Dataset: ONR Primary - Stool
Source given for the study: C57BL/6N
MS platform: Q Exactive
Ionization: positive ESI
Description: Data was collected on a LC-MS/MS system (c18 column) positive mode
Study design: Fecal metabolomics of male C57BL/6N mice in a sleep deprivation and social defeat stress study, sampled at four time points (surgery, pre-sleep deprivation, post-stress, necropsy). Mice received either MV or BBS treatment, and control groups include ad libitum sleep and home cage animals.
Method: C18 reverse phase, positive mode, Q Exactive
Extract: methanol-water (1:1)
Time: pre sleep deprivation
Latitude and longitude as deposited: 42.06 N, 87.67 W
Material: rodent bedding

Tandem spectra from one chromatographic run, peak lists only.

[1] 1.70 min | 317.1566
317.1568 100
273.1241 21
276.7460 7
167.8694 6
181.7848 6
157.1175 5

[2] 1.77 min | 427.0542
177.0545 100
343.1653 21
269.0323 19
307.0131 17
237.0069 14
325.0228 12
293.0312 9
311.0406 7
145.0282 5
150.0912 5
163.0395 4

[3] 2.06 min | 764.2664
121.0284 100
139.0388 12
283.0801 11
265.0686 10

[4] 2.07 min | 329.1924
329.1931 100
137.0593 15
311.1462 12
161.2026 6
115.1060 6

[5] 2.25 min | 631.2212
243.0838 100
631.2203 57
232.0704 22
185.0421 8
290.1209 6
152.9417 5
52.9723 5

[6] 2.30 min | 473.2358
473.2379 100
443.2276 11
316.1633 9
344.1610 2
415.7671 2
361.1812 2
69.9955 2
124.8541 2
174.2251 2
183.1666 2

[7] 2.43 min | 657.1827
379.1001 100
301.0722 53
146.0272 13
137.0595 13
175.0753 7
122.0265 7
380.1055 6
248.0580 4

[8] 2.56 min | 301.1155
301.1160 100
159.0919 8
241.0854 8
177.0548 8
283.1079 7
269.0805 7
146.0596 7
161.0596 6
109.0289 5
229.2429 5
185.0435 5
211.0972 5
276.6939 4
86.0966 4
54.9821 4
87.9076 4

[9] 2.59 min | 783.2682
395.1315 100
232.0705 55
205.0466 32
233.0774 22
783.2657 11
185.0415 11
201.0366 6

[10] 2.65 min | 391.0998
391.0998 100
215.0525 24
177.0545 16
199.0363 14
197.0419 8
373.0891 4
145.0283 4
179.0314 3
147.0441 2
217.0467 1
345.0943 1

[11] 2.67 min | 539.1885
539.1890 100
175.0364 64
177.0540 19
201.0541 14
209.0804 13
349.3954 4
161.0182 3
140.9937 3
118.8628 3

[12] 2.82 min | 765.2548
177.0545 100
145.0285 20
265.1541 11

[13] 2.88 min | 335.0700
246.0493 100
335.0724 43
146.0591 13
162.0546 9
177.0551 9
147.0439 8
110.1453 6
329.7413 6
103.1435 5

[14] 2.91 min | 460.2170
163.0389 100
330.0725 31
177.0548 12
151.0384 11
229.0983 6
70.0655 5

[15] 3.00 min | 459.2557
459.2561 100
177.0549 14
121.0285 6
178.0580 3
145.0284 2
179.0594 1
385.0148 1
151.0393 1
138.0341 1
134.9588 1
50.0126 1

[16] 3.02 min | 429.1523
429.1519 100
309.1109 62
277.0857 42
337.1091 28
202.0597 24
397.1283 16
249.0905 15
279.1006 10
137.0595 9
231.0648 9
296.1043 8
262.0620 8
305.0815 7
203.0701 7
310.1164 5
398.1306 5
136.8653 4
341.9964 4

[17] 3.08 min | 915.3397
177.0546 100
151.0390 47
265.1535 23
145.0284 14
248.1277 5
169.0492 4

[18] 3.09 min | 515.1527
320.0860 100
515.1525 70
177.0546 62
151.0385 23
149.0598 19
321.0923 13
201.0521 12
273.1118 12
137.0595 11
187.0367 8
301.1061 4
205.0476 4

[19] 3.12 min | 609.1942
205.0467 100
609.1947 88
487.1574 47
175.0363 38
145.0259 37
260.0631 13
285.0749 12
178.0570 11
177.0529 10
271.1241 9
287.1302 8
121.0283 7

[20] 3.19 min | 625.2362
463.1838 100
625.2374 44
464.1868 17
151.0392 10
175.0362 6
317.0657 5

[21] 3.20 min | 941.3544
177.0545 100
265.1546 21
145.0283 16

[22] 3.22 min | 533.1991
163.0389 100
205.0470 38
293.0990 34
533.1998 34
164.0422 25
307.1145 23
232.0703 14
162.0551 12
145.0281 6
208.0606 5
137.0597 4

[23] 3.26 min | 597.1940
205.0471 100
597.1920 27
163.0392 15
219.0636 15
147.0440 8
561.4446 5
203.0534 4
151.0384 4

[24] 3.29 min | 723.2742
463.1837 100
287.1357 23
242.0780 21
205.0473 16
256.0941 16
106.0262 15
723.2737 15
177.0542 8
464.1914 7
228.0630 5
137.0682 5

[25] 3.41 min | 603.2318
287.1363 100
603.2301 30
177.0545 21
451.1864 18
145.0282 7
288.1382 6
450.1784 5
121.0282 5
244.0948 4

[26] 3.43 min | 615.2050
615.2028 100
177.0540 43
361.0884 28
151.0391 15
216.0393 14
163.0390 10
147.0437 8
265.2395 8
80.9245 7

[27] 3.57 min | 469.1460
469.1472 100
177.0545 15
147.0444 3
110.0713 2
145.0286 2
354.3822 2
108.9258 2
329.3426 2
188.0392 2
178.0277 1
200.0927 1

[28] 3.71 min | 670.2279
147.0440 100
383.1485 57
177.0542 33
205.0480 9
167.0697 8
178.0592 7
148.0471 6
384.1532 6
229.0852 6

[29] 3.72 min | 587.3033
587.3015 100
177.0543 15
147.0435 14
561.5348 6
506.7477 5
356.1902 5
123.8854 4
131.1474 4
206.7771 4
396.3228 4
294.8500 4
174.2162 4
186.0671 4

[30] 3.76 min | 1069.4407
433.1734 100
659.2555 41
434.1751 13
463.1798 11

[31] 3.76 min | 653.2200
205.0471 100
345.0967 28
177.0546 11
232.0705 7
245.0784 7
653.2202 6
206.0502 5
331.0802 4

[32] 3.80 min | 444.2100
178.0579 100
177.0545 97
179.0599 65
145.0283 29
146.0316 25
266.1576 21
267.1599 21
265.1542 14
147.0338 11
180.0624 7
250.1335 4

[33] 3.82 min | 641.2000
329.0652 100
331.0807 31
153.0182 27
241.0491 21
147.0439 20
151.0757 13
119.0490 13
162.0674 11
179.0704 11
301.0693 9
286.0471 9
383.1490 8
133.0601 8
330.0692 7
177.0548 7
137.0594 6
161.0594 6
180.0776 5

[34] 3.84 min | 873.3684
463.1837 100
433.1731 98
464.1857 14
434.1761 11

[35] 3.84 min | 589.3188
589.3198 100
147.0442 48
177.0550 11
323.0922 6
510.4281 4
151.0390 4
358.9611 4
203.0531 3
233.1813 3
221.0795 3
237.0908 3
265.0849 3
78.9129 3

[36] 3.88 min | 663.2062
147.0440 100
323.0908 45
221.0810 16
177.0546 14
589.1691 11
324.0955 10
163.0392 10
119.0490 8
145.0282 6
120.0569 4
663.2056 4

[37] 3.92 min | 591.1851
591.1832 100
147.0444 28
148.0469 7
177.0550 6
151.0386 5
582.6403 4
71.9126 3
514.0298 3

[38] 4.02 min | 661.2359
463.1833 100
242.0785 26
287.1356 22
661.2366 18
464.1874 16
106.0263 15
256.0939 14
137.0685 12
147.0438 7
228.0631 7
243.0861 6
274.1042 5

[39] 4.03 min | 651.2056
205.0471 100
175.0364 43
177.0546 33
247.0577 15
145.0283 12
147.0441 10
651.2049 8
151.0389 7
203.0309 7

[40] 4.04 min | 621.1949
177.0545 100
621.1934 81
147.0440 52
137.0595 38
145.0282 28
193.0495 26
445.1974 20
148.0475 17
424.1138 14
314.0790 12
368.1228 12
329.1010 11
357.0967 10
367.1181 9
178.0579 8
335.0917 8
336.0931 8
301.1060 6

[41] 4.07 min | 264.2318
264.2318 100
177.0542 52
145.0284 14
248.1274 3
91.9091 3
107.0854 2

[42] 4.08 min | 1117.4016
177.0545 100
265.1542 21
145.0283 18
441.2016 12
178.0578 4

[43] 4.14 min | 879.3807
177.0545 100
323.0909 32
145.0283 24
439.1860 20
411.1913 8
291.0643 6
178.0578 5
248.1279 4

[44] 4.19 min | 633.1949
177.0544 100
633.1948 63
145.0284 25
147.0441 21
367.1797 16
221.0803 9
265.1541 7
151.0386 7
514.4700 5
309.0765 4

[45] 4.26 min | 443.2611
443.2611 100
177.0545 18
383.1476 12
178.0577 11
145.0287 5
266.1569 4
368.1239 3
146.0319 3
179.0600 3
351.1237 2
323.0903 2
307.0958 1
147.0442 1
384.1527 1
229.0854 1
245.0432 1
276.0742 1
353.1020 1

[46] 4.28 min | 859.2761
205.0471 100
147.0439 42
177.0544 31
369.1297 8
666.1893 8
317.0964 7
754.5729 7
409.1641 7
212.1758 6
91.9097 6
175.0371 6

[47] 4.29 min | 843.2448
205.0471 100
147.0442 79
343.0803 28
345.0979 26
221.0805 16
177.0548 12
437.1187 12
396.8546 8
109.0286 8
273.1102 8
191.0688 8

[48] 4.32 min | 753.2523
355.1154 100
177.0545 54
421.1237 34
324.0963 32
147.0436 31
140.0679 14
202.0604 12
660.3865 8
145.0283 8
608.4842 8
163.0384 7
176.0444 7
59.0618 5

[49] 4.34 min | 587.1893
147.0439 100
349.0706 79
221.0807 78
423.1407 23
167.0697 21
587.1842 14
350.0731 11
323.0907 10
205.0862 9
222.0844 5
177.0547 5
119.0491 4

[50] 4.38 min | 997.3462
205.0470 100
175.0374 47
147.0442 14
177.0545 12
714.0856 9
145.0290 8
218.8619 7
246.7333 7
71.0885 6
89.8734 5
74.9890 5

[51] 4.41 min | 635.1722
147.0441 100
221.0813 68
437.1206 62
177.0544 49
635.1758 44
243.0633 29
329.1273 22
145.0292 11
251.0913 11
353.0995 8
261.0738 7
465.8374 7
425.3673 6
115.9930 6
82.9065 5
76.9194 5
54.9488 5

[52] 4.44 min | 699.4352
369.1948 100
229.0749 14
387.2049 12
370.1991 9
333.1734 9
269.1062 8
351.1858 8
247.0853 5

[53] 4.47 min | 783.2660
205.0471 100
145.0263 61
147.0435 38
177.0547 24
230.0545 11
137.0596 9
387.6747 6
413.1246 6
232.0714 6
278.8270 6
141.9293 5

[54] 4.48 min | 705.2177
331.0810 100
328.1293 49
327.1221 42
310.1197 32
177.0547 32
137.0599 13
147.0441 12
315.0491 10
145.0287 9
332.0846 9
151.0389 9
278.0929 7
178.0587 7
316.0572 7
329.0657 6
249.0897 4

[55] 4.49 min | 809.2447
147.0441 100
221.0809 26
323.0910 20
463.1829 8
120.0568 6
148.0480 6
119.0486 4

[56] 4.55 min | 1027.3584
205.0471 100
232.0705 24
429.1525 16
245.0774 14
175.0370 6
147.0448 5
177.0547 5
218.0544 5
983.8853 4

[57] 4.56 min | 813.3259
147.0440 100
177.0546 70
145.0284 25
335.0907 18
213.0549 13
175.0386 9
367.1187 8
148.0472 7
119.0490 7
70.0655 7

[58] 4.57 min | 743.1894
147.0440 100
221.0809 21
477.1179 19
119.0491 9
205.0477 5
505.1131 4
148.0471 4

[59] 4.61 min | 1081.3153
177.0549 100
343.0781 34
145.0283 27
681.3445 6
298.1583 6
214.9539 6
94.1058 5

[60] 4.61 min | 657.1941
147.0441 100
657.1949 59
221.0806 30
337.1076 27
309.1126 20
243.0628 15
137.0598 11
277.0854 10
597.1713 4
437.1206 4

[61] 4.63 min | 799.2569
205.0470 100
167.0701 18
147.0438 11
204.0392 11
232.0706 10
181.0492 10
175.0365 9
177.0541 9
635.2081 8

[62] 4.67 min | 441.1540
177.0546 100
145.0284 28
265.1544 19
147.0439 12
178.0583 5

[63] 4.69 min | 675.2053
147.0441 100
287.0882 39
177.0545 28
675.2089 13
205.0457 10
464.8665 8
221.0807 8
338.6585 8
157.9710 7
133.0371 6

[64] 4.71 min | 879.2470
177.0545 100
147.0437 49
251.0911 35
221.0809 30
145.0286 29
243.0622 8
273.0715 6
145.9397 6
436.7658 6
461.8446 6
294.1787 6
653.8969 6
115.0870 5
109.1507 5

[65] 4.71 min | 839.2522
147.0439 100
177.0546 93
145.0283 43
323.0913 40
251.0908 26
221.0808 25
119.0490 9
120.0568 5
291.0638 5

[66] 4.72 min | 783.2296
205.0472 100
413.1206 18
147.0440 10
230.0555 8
437.1199 6
393.0955 6
221.0807 6
206.0504 5

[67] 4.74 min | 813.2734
205.0471 100
147.0440 57
177.0545 24
175.0366 16
148.0467 5
278.0656 4
263.9497 4
155.0713 4

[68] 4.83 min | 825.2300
147.0441 100
349.0709 67
221.0813 64
177.0547 6
367.1200 5
119.0492 5
367.0784 4

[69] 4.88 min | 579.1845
147.0440 100
181.0496 37
167.0702 28
119.0491 14
233.0805 11
201.0547 11
191.0693 10
137.0593 9
107.0492 5

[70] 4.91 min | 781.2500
147.0440 100
177.0547 42
145.0278 12

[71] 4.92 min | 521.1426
147.0442 100
329.0655 75
489.1172 57
192.0780 45
148.0474 44
241.0499 41
153.0184 37
191.0706 15
184.0736 15
331.0812 13
119.0494 12
132.0571 12
286.0462 11
177.0537 11
443.1072 10
167.0698 9
521.1452 9
161.0601 9

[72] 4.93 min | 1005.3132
205.0473 100
140.0683 75
147.0442 44
177.0541 16
141.0719 14
221.0818 10
779.5215 9
473.5158 8
109.0236 8
148.0476 7
541.5649 7
276.7994 7

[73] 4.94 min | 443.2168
407.2407 100
177.0550 25
443.2182 25
178.0579 12
321.1662 11
408.2432 8
145.0283 5

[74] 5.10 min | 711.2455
147.0441 100
245.0806 21
119.0491 12
133.0285 11
148.0472 8
397.1268 5
365.1007 4
